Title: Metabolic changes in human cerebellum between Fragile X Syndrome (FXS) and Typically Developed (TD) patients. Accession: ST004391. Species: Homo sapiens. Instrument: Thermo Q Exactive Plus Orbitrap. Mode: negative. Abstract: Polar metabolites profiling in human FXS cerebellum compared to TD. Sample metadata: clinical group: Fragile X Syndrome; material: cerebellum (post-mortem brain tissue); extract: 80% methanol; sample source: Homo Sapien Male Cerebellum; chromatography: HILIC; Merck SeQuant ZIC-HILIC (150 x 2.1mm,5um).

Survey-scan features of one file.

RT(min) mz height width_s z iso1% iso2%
4.55 112.050 3.8e5 6 - - -
4.58 80.964 2.5e5 7 - - -
4.63 134.894 4.4e5 13 - - -
4.65 112.050 8.8e5 10 1 5 -
4.68 94.979 3.4e5 12 - - -
4.68 111.019 3.3e5 6 - - -
4.68 145.051 2.5e5 17 1 6 -
4.68 146.024 2.3e5 6 - - -
4.70 107.035 5.1e5 10 - - -
4.70 129.091 4.8e5 9 - - -
4.70 132.056 3.7e5 19 1 6 -
4.70 109.039 3.3e5 45 - - -
4.75 93.033 1.1e6 54 - - -
4.75 181.050 2.2e5 12 - - -
4.77 106.040 1.5e6 19 - - -
4.77 129.091 4.5e5 15 - - -
4.80 243.062 8.0e5 12 1 11 2
4.80 80.964 2.8e5 16 - - -
4.80 306.058 1.4e6 14 - - -
4.82 164.071 2.3e6 13 1 11 -
4.82 89.023 2.7e5 26 - - -
4.85 111.019 8.6e5 12 1 4 3
4.85 133.991 3.1e5 20 - - -
4.85 360.998 3.0e5 15 1 18 3
4.87 146.024 2.5e5 17 - - -
4.92 94.979 4.0e5 7 - - -
4.97 103.039 2.1e5 16 - - -
4.99 93.033 1.1e6 10 - - -
5.02 89.023 2.0e6 4 - - -
5.04 146.024 2.2e5 4 - - -
5.06 129.091 4.7e5 23 - - -
5.06 84.008 2.1e5 47 - - -
5.09 135.030 7.2e6 13 1 6 -
5.09 93.033 1.1e6 4 - - -
5.09 157.012 3.8e5 20 - - -
5.09 220.008 2.9e5 16 1 7 -
5.09 133.991 2.8e5 25 - - -
5.09 92.024 2.2e5 17 - - -
5.11 234.956 1.5e6 12 - - -
5.11 91.039 5.1e5 13 1 5 -
5.11 134.022 2.6e5 12 - - -
5.11 146.024 2.5e5 14 - - -
5.12 293.052 4.5e5 13 1 10 -
5.14 117.927 5.1e5 90 - - -
5.21 89.023 5.5e7 6 1 3 1
5.21 114.933 2.2e5 13 - - -
5.26 80.964 2.7e5 35 - - -
5.26 87.007 2.1e5 15 - - -
5.28 89.023 5.3e7 7 - - -
5.30 134.894 5.4e5 25 - - -
5.33 130.086 4.3e6 13 1 6 1
5.33 106.040 1.1e6 15 - - -
5.35 166.053 1.3e6 81 - - -
5.40 161.913 3.3e5 31 - - -
5.43 146.965 6.9e5 41 - - -
5.43 106.040 4.8e5 9 - - -
5.45 129.091 4.5e5 9 - - -
5.52 121.028 2.2e5 45 - - -
5.55 106.040 1.1e6 6 - - -
5.55 93.033 1.1e6 23 - - -
5.55 129.091 4.3e5 10 - - -
5.60 135.030 3.1e5 9 1 7 -
5.62 217.083 1.0e6 17 1 8 -
5.62 317.008 2.5e5 14 1 12 2
5.67 267.074 1.8e6 15 1 11 1
5.67 135.030 3.3e5 9 - - -
5.69 128.034 7.7e6 15 1 6 -
5.69 94.979 5.4e5 42 - - -
5.69 129.091 4.5e5 6 - - -
5.69 146.024 2.6e5 77 - - -
5.69 80.964 2.5e5 25 - - -
5.72 227.960 1.1e6 15 - - -
5.72 106.040 8.6e5 10 - - -
5.74 107.035 2.7e5 9 - - -
5.77 129.091 4.5e5 9 - - -
5.82 148.043 7.8e5 12 1 10 5
5.82 145.051 3.7e5 6 - - -
5.82 109.039 3.6e5 9 - - -
5.82 132.056 3.5e5 6 - - -
5.86 203.082 8.7e5 13 1 11 -
5.89 114.933 2.1e5 13 - - -
5.91 94.979 5.3e5 6 - - -
5.94 89.023 1.2e6 7 - - -
5.94 129.091 4.3e5 12 - - -
5.96 106.040 6.9e5 6 1 8 -
5.96 84.008 2.1e5 13 - - -
5.99 107.035 2.4e5 7 - - -
6.01 89.023 1.0e6 16 - - -
6.06 134.894 4.8e5 10 - - -
6.06 146.045 4.2e5 12 1 6 -
6.06 121.028 2.1e5 12 - - -
6.08 124.990 5.4e5 10 1 3 5
6.08 129.091 4.3e5 4 - - -
6.11 189.040 2.1e5 12 - - -
6.16 106.040 7.5e5 12 - - -
6.16 80.964 2.6e5 23 - - -
6.18 93.033 1.1e6 13 - - -
6.21 129.091 4.9e5 10 - - -
6.23 166.053 1.2e6 31 - - -
6.23 163.060 3.2e5 12 1 7 -
6.23 90.932 2.6e5 10 - - -
6.25 178.902 6.9e5 400 - - -
6.25 115.075 4.2e5 18 - - -
6.28 114.933 2.5e5 23 - - -
6.30 89.023 9.9e5 9 - - -
6.30 94.979 5.4e5 9 - - -
6.33 150.041 2.5e5 13 - - -
6.35 91.021 2.2e5 56 - - -
6.40 129.091 4.8e5 9 - - -
6.40 150.017 2.8e5 15 - - -
6.42 151.025 4.2e6 13 1 5 -
6.42 166.053 1.1e6 7 - - -
6.43 250.951 8.9e5 12 - - -
6.45 89.023 8.8e5 6 - - -
6.45 94.979 5.7e5 6 - - -
6.47 80.964 2.4e5 4 - - -
6.50 116.071 1.3e6 12 1 6 -
6.50 106.040 5.8e5 12 - - -
6.52 89.023 8.6e5 9 - - -
6.55 117.927 5.8e5 164 - - -
6.55 129.091 4.8e5 9 - - -
6.55 152.995 2.6e5 10 - - -
6.57 115.075 4.3e5 32 - - -
6.57 134.894 4.2e5 7 - - -
6.57 90.932 2.7e5 7 - - -
6.60 106.040 9.2e5 4 1 6 -
6.60 107.035 3.4e5 6 - - -
6.60 109.039 2.4e5 13 - - -
6.64 166.053 1.1e6 85 - - -
6.67 80.964 2.6e5 13 - - -
6.69 93.033 1.0e6 7 - - -
6.69 89.023 8.8e5 7 - - -
6.72 129.091 4.9e5 9 - - -
6.72 106.040 4.6e5 6 - - -
6.74 114.055 9.9e5 10 1 6 -
6.74 94.979 5.7e5 9 - - -
6.74 134.894 4.5e5 12 - - -
6.77 90.932 2.7e5 7 - - -
6.77 254.015 2.3e5 55 - - -
6.81 106.040 7.4e5 16 - - -
6.81 94.979 5.5e5 10 - - -
6.84 180.066 1.8e6 12 1 10 1
6.84 89.023 8.9e5 10 - - -
6.84 151.060 6.5e5 12 1 6 -
6.84 129.091 4.9e5 4 - - -
6.86 114.933 2.5e5 16 - - -
6.86 121.028 2.4e5 35 - - -
6.91 91.021 2.2e5 41 - - -
6.94 194.905 7.3e5 150 - - -
6.94 114.933 2.3e5 6 - - -
6.96 89.023 7.8e5 7 - - -
6.96 129.091 5.0e5 13 - - -
6.96 90.932 3.0e5 12 - - -
7.03 94.979 5.6e5 22 - - -
7.03 107.035 2.4e5 15 - - -
7.11 106.040 9.0e5 12 - - -
7.11 89.023 8.5e5 18 - - -
7.11 90.932 3.4e5 9 - - -
7.13 93.033 1.1e6 25 - - -
7.15 135.029 1.4e6 12 1 5 -
7.18 114.933 2.6e5 9 - - -
7.18 109.039 2.5e5 28 1 5 -
7.20 93.033 1.1e6 10 - - -
7.23 129.091 5.1e5 10 - - -
7.25 167.020 4.5e5 10 - - -
7.25 165.005 2.8e5 12 - - -
7.28 90.932 3.5e5 9 - - -
7.42 245.043 6.6e5 10 1 7 2
7.42 90.932 3.2e5 12 - - -
7.47 129.091 4.9e5 4 - - -
7.47 137.891 3.9e5 7 - - -
7.54 134.894 1.3e7 15 - - -
7.54 136.891 4.5e6 12 - - -
7.54 135.894 1.4e6 13 1 6 38
7.54 181.071 1.0e6 15 1 7 -
7.54 96.968 8.2e5 12 - - -
7.54 132.899 6.9e5 15 - - -
7.54 153.868 6.2e5 9 - - -
7.54 217.048 5.2e5 12 1 8 37
7.54 155.865 3.9e5 9 - - -
7.54 98.966 3.0e5 7 - - -
7.54 165.836 2.6e5 10 - - -
7.54 163.839 2.5e5 9 - - -
7.57 226.996 2.9e5 15 1 9 41
7.64 90.932 3.2e5 6 - - -
7.67 93.033 1.0e6 19 - - -
7.74 90.932 3.8e5 7 - - -
7.74 114.933 2.6e5 10 - - -
7.76 194.905 7.6e5 17 - - -
7.79 134.894 5.1e5 10 - - -
7.79 121.028 2.5e5 28 - - -
7.79 146.965 2.4e5 18 - - -
7.81 129.091 5.2e5 12 - - -
7.81 308.099 4.6e5 13 1 12 3
7.81 106.040 4.1e5 6 - - -
7.86 118.050 1.0e6 10 - - -
7.89 88.039 2.0e6 4 - - -
7.89 94.979 5.9e5 16 - - -
7.91 152.043 2.6e5 19 - - -
7.93 89.023 7.5e5 6 - - -
7.93 129.091 5.3e5 9 - - -
7.96 215.039 2.8e5 17 - - -
7.96 112.050 2.3e5 6 - - -
7.98 165.040 2.6e6 11 1 5 -
7.98 93.033 1.1e6 9 - - -
7.98 195.050 7.0e5 29 - - -
8.01 130.061 9.1e6 10 1 4 -
8.01 229.987 9.2e5 13 - - -
8.01 89.042 4.2e5 13 - - -
8.03 171.005 1.2e6 13 1 3 -
8.03 261.132 3.4e5 11 1 8 -
8.03 197.021 2.4e5 11 - - -
8.03 283.114 1.2e6 14 - - -
8.03 387.165 9.5e5 10 1 13 3
8.05 318.096 1.4e6 11 1 11 2
8.05 256.095 3.1e5 11 1 9 -
8.08 112.050 6.6e5 16 1 4 -
8.08 166.053 4.7e5 7 - - -
8.10 129.091 6.3e5 7 - - -
8.13 93.033 1.1e6 6 - - -
8.13 94.979 6.6e5 14 - - -
8.13 127.050 4.3e5 6 - - -
8.13 100.932 2.1e5 7 - - -
8.13 298.113 4.8e5 5 1 8 -
8.15 89.023 8.5e5 7 - - -
8.15 115.075 5.1e5 116 - - -
8.15 80.964 2.8e5 74 - - -
8.15 91.021 2.2e5 70 - - -
8.15 346.056 4.1e5 14 1 10 1
8.17 166.053 5.7e5 17 - - -
8.17 121.028 2.9e5 22 - - -
8.20 127.050 8.6e5 6 1 5 17
8.20 100.932 7.2e5 7 - - -
8.20 182.986 6.5e5 9 - - -
8.20 200.997 6.1e5 9 - - -
8.20 313.113 5.8e5 9 1 11 2
8.20 117.927 4.4e5 19 - - -
8.20 167.043 4.1e5 22 1 6 -
8.20 244.987 4.0e5 9 - - -
8.20 115.919 3.7e5 9 - - -
8.20 202.071 2.1e5 13 - - -
8.22 145.061 1.7e7 16 1 6 1
8.22 165.018 2.5e5 72 1 10 -
8.23 292.059 3.9e5 16 1 9 -
8.23 319.078 3.0e5 16 - - -
8.23 337.089 2.4e5 16 1 13 2
8.25 128.034 4.2e5 20 - - -
8.25 126.002 3.1e5 7 - - -
8.25 173.008 2.7e5 17 - - -
8.25 142.998 2.6e5 19 - - -
8.27 127.050 8.5e5 4 - - -
8.27 290.945 2.2e5 16 1 12 -
8.29 124.006 8.1e6 13 1 2 1
8.29 274.950 1.9e6 13 1 12 3
8.29 93.033 1.1e6 10 - - -
8.29 218.067 5.3e5 14 1 9 -
8.29 131.045 2.6e5 6 - - -
8.30 271.004 4.8e5 12 - - -
8.30 316.034 2.1e5 12 - - -
8.32 175.024 2.2e7 12 1 7 1
8.32 300.040 9.5e5 7 1 9 4
8.32 89.023 7.7e5 7 - - -
8.32 129.091 6.1e5 7 - - -
8.32 174.016 4.9e5 12 - - -
8.32 129.018 3.7e5 12 - - -
8.32 87.007 3.4e5 12 - - -
8.32 115.002 3.4e5 12 - - -
8.32 146.024 2.7e5 51 - - -
8.32 249.022 2.5e5 10 1 2 9
8.32 256.939 2.2e5 12 - - -
8.32 351.057 3.0e5 7 1 16 -
8.34 127.050 6.1e5 7 - - -
8.34 143.107 3.1e5 245 - - -
8.35 254.015 6.4e5 21 - - -
8.37 107.035 3.5e5 12 - - -
8.37 132.056 2.3e5 23 - - -
8.37 236.005 2.3e5 16 - - -
8.39 109.039 2.9e5 23 - - -
8.41 94.979 7.8e5 25 - - -
8.44 93.033 1.1e6 10 - - -
8.44 89.023 7.9e5 10 - - -
8.44 131.045 3.4e5 12 - - -
8.46 90.932 3.1e5 33 - - -
8.49 166.053 6.1e5 7 - - -
8.53 129.091 6.0e5 6 - - -
8.53 143.107 3.1e5 22 - - -
8.53 91.021 2.3e5 22 - - -
8.56 188.056 4.0e6 15 1 8 1
8.56 161.045 3.8e5 16 - - -
8.58 117.927 5.3e5 29 - - -
8.58 146.965 2.3e5 12 - - -
8.61 240.871 2.2e5 20 - - -
8.63 194.905 9.6e5 19 - - -
8.66 104.034 5.5e5 7 1 4 -
8.66 287.982 5.0e5 10 1 10 5
8.68 106.040 8.2e5 6 - - -
8.70 93.033 1.2e6 9 - - -
8.70 306.077 1.1e6 10 1 9 4
8.70 168.027 4.4e5 14 1 8 -
8.70 74.023 2.3e5 17 - - -
8.73 245.971 2.4e6 8 - - -
8.73 183.970 1.9e6 9 1 4 4
8.73 102.055 1.5e6 7 1 5 -
8.73 201.981 8.2e5 10 - - -
8.73 109.039 3.2e5 23 - - -
8.73 100.932 2.7e5 10 - - -
8.73 246.971 2.4e5 6 1 16 -
8.73 83.024 2.4e5 14 - - -
8.73 176.044 2.4e5 4 - - -
8.73 145.050 2.2e5 10 - - -
8.73 315.081 5.3e5 9 1 12 2
8.73 383.084 2.5e5 9 - - -
8.75 130.050 1.4e6 4 - - -
8.75 313.974 1.1e6 10 1 12 2
8.75 94.979 6.1e5 6 - - -
8.75 114.018 4.8e5 6 - - -
8.75 349.019 4.4e5 10 - - -
8.78 146.045 2.5e7 13 1 0 1
8.78 214.048 5.5e6 12 1 5 1
8.78 128.034 1.9e6 13 1 6 -
8.78 147.048 1.4e6 12 1 14 -
8.78 219.976 2.4e5 13 1 7 48
8.80 271.972 2.1e5 16 1 7 10
8.81 273.966 4.0e6 17 1 10 -
8.83 156.029 4.3e5 7 - - -
8.83 343.076 3.0e5 11 - - -
8.85 174.040 1.0e8 13 1 7 1
8.85 114.018 7.6e5 12 1 5 -
8.85 175.037 4.0e5 13 - - -
8.85 146.024 2.5e5 12 - - -
8.85 84.008 2.1e5 129 - - -
8.87 130.050 3.4e6 12 1 6 -
8.87 88.039 9.0e5 9 - - -
8.87 89.023 8.6e5 6 1 7 -
8.87 115.002 3.4e5 10 - - -
8.88 244.059 5.4e5 13 - - -
8.90 174.046 6.3e5 13 - - -
8.90 174.033 6.0e5 10 - - -
8.90 96.968 4.9e5 14 - - -
8.90 182.058 4.2e5 14 - - -
8.90 371.071 4.1e5 10 1 14 3
8.90 143.107 3.4e5 86 - - -
8.90 174.087 3.1e5 12 - - -
8.90 174.050 2.7e5 13 - - -
8.92 146.024 2.5e5 6 - - -
8.92 91.021 2.5e5 45 - - -
8.95 93.033 1.1e6 9 - - -
8.97 205.960 1.1e6 13 1 5 37
8.97 106.040 1.0e6 6 - - -
8.97 107.035 3.4e5 9 - - -
8.97 121.028 2.8e5 45 1 11 -
8.97 206.958 2.1e5 12 - - -
8.99 132.029 5.0e6 12 1 4 1
9.00 239.115 1.9e6 10 1 11 1
9.02 231.955 3.1e5 9 - - -
9.02 154.011 2.3e5 12 - - -
9.02 339.040 3.6e5 9 1 15 3
9.04 94.979 6.1e5 16 - - -
9.04 146.024 2.6e5 6 - - -
9.09 273.038 4.8e5 10 1 7 2
9.14 90.932 3.5e5 7 - - -
9.19 114.933 2.6e5 22 - - -
9.24 106.040 5.1e5 4 - - -
9.24 147.029 2.7e5 12 1 7 -
9.26 117.018 1.0e6 12 1 5 -
9.29 93.033 9.2e5 10 - - -
9.29 134.894 3.2e5 18 - - -
9.31 166.053 5.2e5 9 - - -
9.34 90.932 3.9e5 29 - - -
9.34 114.933 2.5e5 9 - - -
9.36 93.033 8.9e5 6 - - -
9.36 146.965 2.6e5 20 - - -
9.41 89.023 5.8e5 7 - - -
9.41 121.028 2.2e5 31 - - -
9.43 114.933 2.4e5 6 - - -
9.46 94.979 5.3e5 4 - - -
9.46 115.075 4.2e5 15 - - -
9.46 239.017 2.8e5 13 1 8 9
9.48 116.927 4.9e6 41 - - -
9.51 93.033 9.0e5 13 - - -
9.53 140.011 1.3e6 10 1 2 1
9.53 166.053 4.8e5 10 - - -
9.58 129.091 5.1e5 15 - - -
9.60 94.979 5.1e5 9 - - -
9.68 166.053 4.1e5 9 - - -
9.68 114.933 3.5e5 12 - - -
9.70 194.905 1.4e6 111 - - -
9.70 242.052 2.9e5 8 - - -
9.70 195.905 2.1e5 113 - - -
9.73 93.033 9.5e5 7 - - -
9.73 117.927 8.1e5 270 - - -
9.73 78.958 4.9e5 9 - - -
9.73 118.926 2.1e5 108 - - -
9.73 333.059 2.3e6 9 1 11 -
9.75 115.075 4.5e5 16 - - -
9.75 161.045 2.6e5 15 - - -
9.75 278.981 2.8e6 10 1 10 3
9.75 359.120 3.5e5 9 1 18 4
9.77 179.055 6.4e6 13 1 7 1
9.77 96.968 2.4e6 9 - - -
